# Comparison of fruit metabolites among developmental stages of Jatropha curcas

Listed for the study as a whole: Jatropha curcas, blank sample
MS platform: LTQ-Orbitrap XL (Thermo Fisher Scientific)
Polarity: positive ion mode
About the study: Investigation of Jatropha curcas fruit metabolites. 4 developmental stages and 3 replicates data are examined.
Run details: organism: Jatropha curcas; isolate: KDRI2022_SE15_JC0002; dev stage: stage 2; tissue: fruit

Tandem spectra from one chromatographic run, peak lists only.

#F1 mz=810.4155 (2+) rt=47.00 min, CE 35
"mz","height"
"665.8482","8"
"666.6486","7"
"679.8072","25"
"680.5124","28"
"722.3409","7"
"736.5975","100"
"737.5704","17"
"787.8843","10"
"788.5610","8"
"801.7304","11"
"1065.4802","7"
"1164.4479","19"
"1165.4818","12"
"1221.4720","7"

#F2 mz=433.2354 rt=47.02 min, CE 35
"mz","height"
"243.2407","8"
"261.2613","26"
"317.3046","4"
"335.2336","100"
"415.1303","32"

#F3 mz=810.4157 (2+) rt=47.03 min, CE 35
"mz","height"
"666.0530","20"
"679.7795","41"
"680.5117","45"
"722.5607","19"
"736.3953","100"
"737.0477","78"
"788.0872","23"
"793.5754","9"
"801.8091","17"
"1065.3728","12"
"1164.4758","28"
"1165.5277","15"
"1221.4319","12"
"1222.5122","8"

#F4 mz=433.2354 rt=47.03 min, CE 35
"mz","height"
"243.2200","7"
"261.2033","25"
"335.2528","100"
"336.3279","15"
"415.1415","34"
"416.2492","5"

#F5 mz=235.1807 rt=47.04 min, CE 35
"mz","height"
"86.0877","100"
"87.1052","48"
"166.1547","9"

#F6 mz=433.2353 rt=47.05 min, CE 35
"mz","height"
"243.2159","7"
"261.1978","25"
"317.2966","4"
"335.2342","100"
"415.0690","32"

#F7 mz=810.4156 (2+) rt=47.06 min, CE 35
"mz","height"
"666.0484","21"
"679.7944","46"
"680.6057","57"
"722.6321","26"
"736.3386","100"
"737.0849","93"
"738.0111","7"
"788.1091","23"
"801.7592","20"
"994.3882","9"
"1065.4121","12"
"1164.4031","31"
"1165.4956","19"
"1221.6335","11"

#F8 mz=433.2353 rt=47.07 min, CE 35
"mz","height"
"261.2955","8"
"262.3300","27"
"318.2797","7"
"336.2725","100"
"416.2359","31"

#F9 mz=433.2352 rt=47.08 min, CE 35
"mz","height"
"261.2241","26"
"317.3524","3"
"335.2746","100"
"415.0948","31"

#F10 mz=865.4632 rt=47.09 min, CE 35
"mz","height"
"243.2590","4"
"261.2462","9"
"335.2997","100"
"414.5038","5"
"415.1818","32"
"432.4437","4"
"433.1625","17"
"455.2056","7"
"828.1776","11"
"828.8817","9"
"845.5363","8"
"846.5244","88"

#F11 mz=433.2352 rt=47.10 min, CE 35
"mz","height"
"244.3090","7"
"261.2494","6"
"262.2144","29"
"318.3094","9"
"336.1952","100"
"415.4232","4"
"416.1925","30"

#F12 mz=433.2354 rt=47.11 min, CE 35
"mz","height"
"243.2779","7"
"261.2208","26"
"317.2866","4"
"335.2456","100"
"415.0871","31"

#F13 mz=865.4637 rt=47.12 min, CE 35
"mz","height"
"261.2277","11"
"335.2701","100"
"415.0849","30"
"433.1343","16"
"455.2181","4"
"828.6991","16"
"845.6723","7"
"846.6411","68"

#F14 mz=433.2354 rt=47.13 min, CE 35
"mz","height"
"243.2230","8"
"261.2049","28"
"262.2928","4"
"317.2962","3"
"335.2999","100"
"336.2398","15"
"415.0738","35"
"416.2051","5"

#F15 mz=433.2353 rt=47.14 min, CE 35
"mz","height"
"243.2334","8"
"261.1961","26"
"317.2876","4"
"335.2736","100"
"415.0939","33"

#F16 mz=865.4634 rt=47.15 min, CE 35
"mz","height"
"261.2874","10"
"335.2761","100"
"415.1101","31"
"433.1876","16"
"827.8044","4"
"828.6844","15"
"845.2278","6"
"846.5959","78"

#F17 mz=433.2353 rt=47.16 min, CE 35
"mz","height"
"261.3139","8"
"262.3232","33"
"318.3727","11"
"336.2395","100"
"416.1890","38"

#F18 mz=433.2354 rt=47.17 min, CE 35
"mz","height"
"243.2213","7"
"261.2511","25"
"317.2518","3"
"335.2379","100"
"415.0955","32"

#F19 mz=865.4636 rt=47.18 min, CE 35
"mz","height"
"261.2132","12"
"335.2574","100"
"414.4609","4"
"415.2330","31"
"432.9644","18"
"455.2689","4"
"828.1276","6"
"828.8405","9"
"845.3768","9"
"846.5755","74"

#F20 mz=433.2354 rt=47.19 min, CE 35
"mz","height"
"262.2778","29"
"335.7300","11"
"336.3574","100"
"416.1871","34"

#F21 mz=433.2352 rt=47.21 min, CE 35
"mz","height"
"243.2453","8"
"261.2345","26"
"317.3313","4"
"335.2764","100"
"415.0940","31"

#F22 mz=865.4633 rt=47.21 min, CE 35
"mz","height"
"261.2027","11"
"335.2820","100"
"414.4913","4"
"415.1311","31"
"433.0164","17"
"455.2500","4"
"767.0748","3"
"827.3721","3"
"828.7584","12"
"845.4212","8"
"846.1257","22"
"846.8387","62"

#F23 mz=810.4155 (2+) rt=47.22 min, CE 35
"mz","height"
"666.0801","19"
"680.1059","83"
"681.0891","14"
"722.5882","20"
"736.4063","100"
"737.1133","86"
"788.0864","28"
"793.5490","11"
"801.9413","20"
"1065.4622","13"
"1164.4861","30"
"1165.4622","17"
"1221.4734","13"
"1222.5410","8"

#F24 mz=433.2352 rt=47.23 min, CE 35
"mz","height"
"262.2605","27"
"318.2857","8"
"336.2020","100"
"416.1676","38"

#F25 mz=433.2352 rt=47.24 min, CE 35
"mz","height"
"243.2733","7"
"261.2407","26"
"317.3398","3"
"335.2823","100"
"415.1265","34"

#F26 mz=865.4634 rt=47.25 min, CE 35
"mz","height"
"261.3016","11"
"335.2950","100"
"415.1706","32"
"432.9593","22"
"455.2478","4"
"827.6993","3"
"828.6937","15"
"845.9433","23"
"846.7285","60"

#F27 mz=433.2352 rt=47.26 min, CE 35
"mz","height"
"244.2728","7"
"262.2318","32"
"336.3034","100"
"416.1684","29"

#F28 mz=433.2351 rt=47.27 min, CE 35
"mz","height"
"243.2184","8"
"261.2639","26"
"317.3567","4"
"335.2577","100"
"415.1158","34"

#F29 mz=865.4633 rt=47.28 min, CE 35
"mz","height"
"261.2296","10"
"335.2465","100"
"415.0999","35"
"433.0205","18"
"455.2523","5"
"748.9333","3"
"828.1929","11"
"828.8919","8"
"845.6808","10"
"846.5729","77"

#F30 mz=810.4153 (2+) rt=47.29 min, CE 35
"mz","height"
"666.0562","23"
"680.0507","78"
"680.9005","9"
"722.6193","20"
"736.3826","100"
"737.0182","67"
"788.0604","24"
"793.4953","12"
"801.7661","44"
"802.5659","16"
"1065.3430","10"
"1164.4181","28"
"1165.4806","19"
"1221.4994","13"

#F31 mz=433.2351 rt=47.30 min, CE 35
"mz","height"
"243.2331","7"
"261.2002","26"
"317.3656","4"
"335.2691","100"
"415.0891","29"

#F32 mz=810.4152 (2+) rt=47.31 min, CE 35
"mz","height"
"666.0933","26"
"680.0887","94"
"681.0962","17"
"722.4171","14"
"723.1649","14"
"736.3849","100"
"737.0596","96"
"788.1068","25"
"793.6116","14"
"801.8541","20"
"1065.5066","15"
"1164.4697","35"
"1165.4700","18"
"1221.5259","14"

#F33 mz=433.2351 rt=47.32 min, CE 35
"mz","height"
"261.3247","6"
"262.2427","27"
"318.3423","9"
"336.2287","100"
"416.2768","30"

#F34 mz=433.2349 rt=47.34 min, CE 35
"mz","height"
"243.2528","7"
"261.2632","27"
"317.3338","4"
"335.2508","100"
"415.0904","30"

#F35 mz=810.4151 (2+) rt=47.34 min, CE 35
"mz","height"
"665.9102","17"
"666.6716","12"
"680.0490","79"
"681.0178","13"
"723.0643","16"
"736.3165","100"
"737.0582","91"
"788.1015","22"
"793.1049","11"
"802.1063","15"
"1065.4397","12"
"1164.4319","27"
"1165.5071","21"
"1221.4618","10"

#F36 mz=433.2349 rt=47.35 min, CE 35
"mz","height"
"261.3172","6"
"262.3062","33"
"318.3214","9"
"336.2591","100"
"415.7071","11"
"416.3132","33"

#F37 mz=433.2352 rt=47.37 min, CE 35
"mz","height"
"243.2494","8"
"261.2092","26"
"317.3304","4"
"335.2727","100"
"415.1098","32"

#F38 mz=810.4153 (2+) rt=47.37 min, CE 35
"mz","height"
"666.0914","10"
"679.8554","25"
"680.5633","30"
"722.5764","11"
"736.6616","100"
"787.8143","7"
"788.5662","8"
"793.1489","5"
"801.9936","9"
"1065.4142","8"
"1164.4496","15"
"1165.5199","10"
"1221.4910","6"
"1222.4731","5"

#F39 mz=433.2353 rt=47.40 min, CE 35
"mz","height"
"243.2385","7"
"261.2008","25"
"335.2387","100"
"415.0703","31"

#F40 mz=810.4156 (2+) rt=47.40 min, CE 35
"mz","height"
"666.0357","20"
"679.8068","52"
"680.5754","46"
"722.3266","13"
"723.1019","14"
"736.3819","100"
"737.0726","96"
"788.0963","24"
"793.2659","11"
"801.7750","23"
"1065.4753","13"
"1164.5271","28"
"1165.5200","21"
"1221.4856","13"

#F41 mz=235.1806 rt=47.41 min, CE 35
"mz","height"
"86.0110","100"
"87.0600","6"
"166.0729","6"

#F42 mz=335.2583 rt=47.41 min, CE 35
"mz","height"
"121.0710","11"
"133.1510","13"
"135.0959","11"
"145.0778","15"
"147.0542","16"
"159.1321","23"
"161.1342","18"
"163.1292","13"
"173.1045","26"
"187.1424","20"
"243.2064","75"
"261.2157","62"
"299.3147","11"
"317.3126","100"

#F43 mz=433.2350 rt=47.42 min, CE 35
"mz","height"
"243.3035","8"
"261.2441","26"
"317.3253","4"
"335.2968","100"
"415.0858","32"

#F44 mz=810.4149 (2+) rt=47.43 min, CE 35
"mz","height"
"666.0768","13"
"679.8012","28"
"680.4833","31"
"722.6653","12"
"736.5683","100"
"737.5073","21"
"788.0198","16"
"793.0218","5"
"801.8412","17"
"1065.3311","9"
"1066.4353","5"
"1164.3868","19"
"1165.5447","13"
"1221.5850","8"

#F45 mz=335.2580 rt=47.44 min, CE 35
"mz","height"
"135.0834","14"
"145.0649","15"
"147.0570","20"
"149.1875","14"
"159.0946","24"
"161.1559","23"
"163.1791","11"
"173.1504","26"
"187.1025","21"
"243.2083","77"
"261.2465","53"
"299.2509","15"
"317.2885","100"
"318.3133","16"

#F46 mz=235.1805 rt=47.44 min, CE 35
"mz","height"
"86.0616","100"
"87.0999","54"
"151.0242","7"
"166.0684","63"

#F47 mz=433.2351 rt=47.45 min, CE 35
"mz","height"
"243.2584","7"
"261.2102","24"
"317.3166","4"
"335.2570","100"
"415.1472","32"

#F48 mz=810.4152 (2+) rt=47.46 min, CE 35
"mz","height"
"666.2230","11"
"680.0325","50"
"681.0306","10"
"722.4359","7"
"736.5943","100"
"737.5759","19"
"787.7708","9"
"788.5755","10"
"793.2099","7"
"801.7026","12"
"1065.4155","8"
"1164.5161","20"
"1165.4939","12"
"1221.5010","8"

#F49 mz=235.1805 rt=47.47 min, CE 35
"mz","height"
"86.0606","100"
"87.0818","6"
"166.1647","4"

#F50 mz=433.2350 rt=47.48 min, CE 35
"mz","height"
"243.2235","8"
"261.2369","27"
"317.2954","4"
"335.3037","100"
"415.1563","33"

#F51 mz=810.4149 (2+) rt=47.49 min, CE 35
"mz","height"
"665.8769","14"
"666.7305","16"
"679.7579","46"
"680.5156","51"
"722.4279","17"
"736.3135","93"
"737.0045","100"
"788.1149","23"
"793.1370","12"
"801.7299","25"
"1065.3672","13"
"1164.4886","33"
"1165.4866","19"
"1221.4655","13"

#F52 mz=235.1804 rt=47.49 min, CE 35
"mz","height"
"86.0293","100"
"87.0639","7"
"166.0604","3"

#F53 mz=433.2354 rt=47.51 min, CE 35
"mz","height"
"243.2200","7"
"261.1862","23"
"317.2859","3"
"335.2735","100"
"415.1139","30"

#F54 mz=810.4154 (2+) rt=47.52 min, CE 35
"mz","height"
"665.8615","12"
"666.5883","12"
"679.8940","49"
"680.5380","43"
"722.6486","20"
"736.3563","100"
"737.1440","91"
"787.7658","13"
"788.5826","16"
"801.7484","15"
"1065.4318","13"
"1164.4346","30"
"1165.4938","19"
"1221.5461","12"

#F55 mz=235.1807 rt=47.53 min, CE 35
"mz","height"
"86.0270","100"
"87.0461","6"

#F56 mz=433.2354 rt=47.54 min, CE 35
"mz","height"
"243.2619","7"
"261.2230","26"
"317.3000","4"
"335.2520","100"
"415.0969","33"

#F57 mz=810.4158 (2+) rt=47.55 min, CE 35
"mz","height"
"665.9525","15"
"666.5895","10"
"680.1088","88"
"681.1161","13"
"722.5949","19"
"736.3937","100"
"737.1271","91"
"788.0251","25"
"793.2017","12"
"801.6827","16"
"1065.4465","14"
"1164.4393","33"
"1165.4636","20"
"1221.5649","12"

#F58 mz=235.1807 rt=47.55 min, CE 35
"mz","height"
"86.0117","100"
"87.0993","6"

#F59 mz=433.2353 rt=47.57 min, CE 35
"mz","height"
"243.2052","7"
"261.2368","25"
"335.2830","100"
"415.1774","29"

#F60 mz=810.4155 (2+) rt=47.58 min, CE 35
"mz","height"
"665.8399","12"
"666.5853","12"
"679.8596","45"
"680.4925","47"
"722.4111","11"
"723.0916","12"
"736.3647","100"
"737.0522","79"
"787.7928","14"
"788.6111","11"
"801.6735","19"
"1065.4070","11"
"1164.5103","29"
"1165.5432","17"

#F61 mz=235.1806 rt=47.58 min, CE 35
"mz","height"
"86.0627","100"
"87.1478","5"

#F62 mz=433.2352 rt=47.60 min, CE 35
"mz","height"
"243.2661","8"
"261.2080","26"
"335.2709","100"
"415.1228","34"

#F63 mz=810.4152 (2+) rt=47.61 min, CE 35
"mz","height"
"666.0189","21"
"680.0481","81"
"681.0896","18"
"722.3921","13"
"723.1189","12"
"736.3464","100"
"737.1226","87"
"788.0024","25"
"793.5162","12"
"801.8030","17"
"1065.4186","14"
"1164.4626","27"
"1165.4321","18"
"1221.4725","11"

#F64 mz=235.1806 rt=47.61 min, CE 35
"mz","height"
"86.0676","100"
"87.0679","5"

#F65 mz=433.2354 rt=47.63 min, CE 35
"mz","height"
"243.2707","8"
"261.2193","26"
"317.3231","3"
"335.2518","100"
"415.0886","32"

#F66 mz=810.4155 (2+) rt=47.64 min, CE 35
"mz","height"
"666.0248","21"
"679.7655","45"
"680.5502","53"
"722.6663","26"
"736.3610","100"
"737.0660","91"
"788.0828","27"
"801.8675","27"
"1065.4146","15"
"1066.3970","9"
"1164.4915","30"
"1165.5090","20"
"1221.4803","14"
"1222.5776","9"

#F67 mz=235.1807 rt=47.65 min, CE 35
"mz","height"
"86.0785","100"
"87.0475","56"
"166.1492","13"

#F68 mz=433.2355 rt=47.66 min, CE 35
"mz","height"
"261.2273","27"
"317.3558","4"
"335.2928","100"
"415.0894","35"

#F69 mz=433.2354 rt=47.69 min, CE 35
"mz","height"
"243.1972","8"
"261.2262","27"
"317.3338","3"
"335.2433","100"
"415.1076","31"

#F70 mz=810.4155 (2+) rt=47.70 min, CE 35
"mz","height"
"666.1296","12"
"679.9031","30"
"680.5634","27"
"722.6420","13"
"736.5621","100"
"737.5113","19"
"787.8290","10"
"788.5671","7"
"793.1188","7"
"801.6593","10"
"1065.4177","9"
"1164.4973","22"
"1165.5306","10"
"1221.4507","7"

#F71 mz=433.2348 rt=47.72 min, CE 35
"mz","height"
"243.1987","7"
"261.2245","26"
"317.3630","3"
"335.2878","100"
"415.1357","32"

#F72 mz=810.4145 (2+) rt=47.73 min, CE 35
"mz","height"
"665.7822","12"
"666.4993","13"
"680.0541","82"
"722.6324","23"
"736.3961","100"
"737.0086","77"
"788.2986","26"
"793.5858","9"
"801.8179","55"
"802.5427","14"
"1065.4797","15"
"1164.4880","37"
"1165.5051","20"
"1221.4841","13"

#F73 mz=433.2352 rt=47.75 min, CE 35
"mz","height"
"243.2878","7"
"261.2593","26"
"317.3219","3"
"335.2832","100"
"415.1123","32"

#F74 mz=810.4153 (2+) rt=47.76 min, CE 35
"mz","height"
"665.7634","14"
"666.5622","13"
"679.8003","48"
"680.4979","49"
"722.5797","21"
"736.3073","90"
"737.0193","100"
"788.0633","27"
"793.6157","11"
"802.0322","24"
"1065.4226","12"
"1164.4407","32"
"1165.4861","22"
"1221.5215","14"

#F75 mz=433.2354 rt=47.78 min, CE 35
"mz","height"
"243.2643","8"
"261.2570","27"
"317.3154","4"
"335.2780","100"
"415.1638","34"

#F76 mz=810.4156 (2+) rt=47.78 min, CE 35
"mz","height"
"665.8589","8"
"666.5749","9"
"679.8275","30"
"680.5678","27"
"723.1049","9"
"736.5688","100"
"737.5264","22"
"787.8218","9"
"788.5167","10"
"801.8024","13"
"1065.4901","9"
"1164.4575","19"
"1165.5144","12"
"1221.5160","7"

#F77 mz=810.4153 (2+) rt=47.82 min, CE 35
"mz","height"
"666.0117","21"
"679.7889","42"
"680.6020","49"
"722.6548","18"
"736.3091","81"
"737.0697","100"
"788.0747","22"
"789.1289","7"
"793.6949","8"
"801.7230","23"
"1065.4491","12"
"1164.4487","34"
"1165.4565","19"
"1221.4270","11"

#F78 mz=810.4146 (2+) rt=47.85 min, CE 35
"mz","height"
"666.0699","14"
"680.0364","47"
"681.0558","12"
"722.6271","13"
"727.7383","5"
"736.5777","100"
"737.5685","15"
"788.0885","15"
"801.9695","11"
"994.3889","5"
"1065.4617","8"
"1164.4385","19"
"1165.4922","10"
"1221.5125","7"

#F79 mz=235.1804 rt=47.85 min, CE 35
"mz","height"
"86.0640","100"
"87.1178","7"

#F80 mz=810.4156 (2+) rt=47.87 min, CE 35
"mz","height"
"665.8312","8"
"666.6186","7"
"679.8842","34"
"680.5330","28"
"722.6635","12"
"736.6225","100"
"737.5938","20"
"788.0026","14"
"801.7935","13"
"1065.4141","9"
"1164.4415","22"
"1165.5068","13"
"1221.4363","9"
"1222.4701","6"

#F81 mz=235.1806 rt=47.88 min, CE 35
"mz","height"
"86.0484","100"
"87.1553","7"

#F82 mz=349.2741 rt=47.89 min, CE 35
"mz","height"
"123.0720","12"
"133.1335","5"
"159.2060","6"
"161.1069","6"
"167.1115","5"
"179.2273","50"
"261.2937","5"
"263.2365","6"
"275.2654","8"
"281.2145","15"
"289.3283","22"
"293.2464","100"
"307.2661","6"
"331.2424","93"

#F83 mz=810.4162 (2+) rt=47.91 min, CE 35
"mz","height"
"666.0519","24"
"680.1019","89"
"681.1504","16"
"722.6010","22"
"736.3303","100"
"737.1255","96"
"788.0703","26"
"793.0968","10"
"802.0255","19"
"1065.4633","13"
"1164.4232","33"
"1165.4678","19"
"1221.5078","15"
"1222.5691","9"

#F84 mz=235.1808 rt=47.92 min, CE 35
"mz","height"
"86.0745","100"
"87.0591","6"

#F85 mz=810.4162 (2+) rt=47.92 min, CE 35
"mz","height"
"666.4640","10"
"679.8600","27"
"680.4820","38"
"722.7374","15"
"736.6287","100"
"737.5005","25"
"788.2010","15"
"801.8417","33"
"802.5349","28"
"1065.4287","8"
"1164.4883","18"
"1165.5577","16"
"1221.4666","7"
"1222.4556","7"

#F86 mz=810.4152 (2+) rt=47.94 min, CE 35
"mz","height"
"666.1138","21"
"679.7800","43"
"680.6204","48"
"722.6417","20"
"736.4598","100"
"737.1569","68"
"788.1121","23"
"793.7761","10"
"801.9985","11"
"1065.4178","12"
"1164.4260","25"
"1165.4939","17"
"1221.4988","10"
"1222.5050","7"

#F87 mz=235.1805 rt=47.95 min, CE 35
"mz","height"
"86.0442","100"
"87.0824","6"

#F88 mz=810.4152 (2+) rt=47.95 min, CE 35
"mz","height"
"666.1884","12"
"680.2100","46"
"680.9767","15"
"722.7836","13"
"736.2747","17"
"737.0740","100"
"788.5167","18"
"793.5566","5"
"802.3233","50"
"1065.4265","5"
"1066.4036","7"
"1164.4075","9"
"1165.5051","18"
"1222.5488","8"

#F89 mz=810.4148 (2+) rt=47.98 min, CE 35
"mz","height"
"666.5542","12"
"680.1362","67"
"680.8983","12"
"722.7092","18"
"736.3183","56"
"737.0821","100"
"788.5042","18"
"802.0948","73"
"1065.4274","9"
"1066.4364","9"
"1164.4666","24"
"1165.4900","19"
"1221.5186","9"
"1222.5060","8"

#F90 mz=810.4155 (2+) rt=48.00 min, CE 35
"mz","height"
"666.0914","13"
"679.8384","34"
"680.6839","27"
"722.5732","10"
"736.6046","100"
"737.5373","14"
"788.0771","14"
"793.5733","5"
"801.7582","13"
"1065.4637","9"
"1066.4109","5"
"1164.3948","19"
"1165.4412","14"
"1221.5023","8"

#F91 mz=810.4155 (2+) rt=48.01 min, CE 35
"mz","height"
"666.1248","21"
"679.8102","34"
"680.5215","52"
"722.7101","19"
"736.3716","62"
"736.9999","100"
"788.2280","22"
"801.8250","50"
"802.5118","32"
"1065.4341","10"
"1066.4270","10"
"1164.4822","28"
"1165.4775","20"
"1221.5337","10"
